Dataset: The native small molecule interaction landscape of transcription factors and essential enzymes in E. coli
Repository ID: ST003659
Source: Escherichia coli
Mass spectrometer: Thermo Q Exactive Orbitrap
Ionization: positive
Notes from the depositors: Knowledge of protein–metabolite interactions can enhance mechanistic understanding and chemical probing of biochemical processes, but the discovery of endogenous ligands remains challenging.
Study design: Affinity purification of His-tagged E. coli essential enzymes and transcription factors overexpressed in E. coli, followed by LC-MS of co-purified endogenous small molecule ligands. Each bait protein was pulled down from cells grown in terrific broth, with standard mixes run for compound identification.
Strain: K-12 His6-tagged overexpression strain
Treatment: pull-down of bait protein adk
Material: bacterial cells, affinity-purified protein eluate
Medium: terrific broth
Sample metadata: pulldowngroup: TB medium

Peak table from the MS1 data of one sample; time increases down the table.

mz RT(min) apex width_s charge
558.829 1.79 5.2e4 20 -
265.136 1.84 1.1e5 10 -
478.793 1.84 1.1e5 23 -
308.855 1.84 8.6e4 22 -
436.839 1.84 7.4e4 21 -
496.829 1.84 6.3e4 20 -
513.962 1.84 5.5e4 35 -
692.784 1.84 5.4e4 16 -
732.801 1.84 4.1e4 6 -
467.961 1.84 3.6e4 18 -
542.856 1.86 1.1e5 24 -
434.829 1.86 9.8e4 23 -
430.006 1.86 8.8e4 27 -
242.877 1.86 7.6e4 30 -
518.785 1.86 7.1e4 32 -
291.887 1.86 7.1e4 19 -
180.903 1.88 7.9e4 19 -
518.811 1.88 7.2e4 18 -
318.879 1.88 5.3e4 24 -
158.076 1.88 4.1e4 42 -
456.811 1.90 6.7e4 27 -
202.891 1.90 6.1e4 19 -
690.720 1.90 5.0e4 11 -
686.775 1.90 4.9e4 14 -
624.749 1.90 3.8e4 15 -
282.839 1.92 1.1e5 23 -
268.862 1.92 1.0e5 22 -
322.831 1.92 8.8e4 20 -
428.795 1.92 8.5e4 17 -
202.885 1.92 6.2e4 29 -
293.243 1.92 4.8e4 22 -
602.793 1.92 4.0e4 15 -
646.756 1.92 3.7e4 11 -
198.068 1.92 3.6e4 10 -
176.875 1.94 1.1e5 20 -
240.885 1.94 7.7e4 20 -
366.821 1.94 6.2e4 9 -
176.059 1.94 2.2e4 14 -
200.862 1.96 7.4e4 21 -
383.980 1.96 4.4e4 10 -
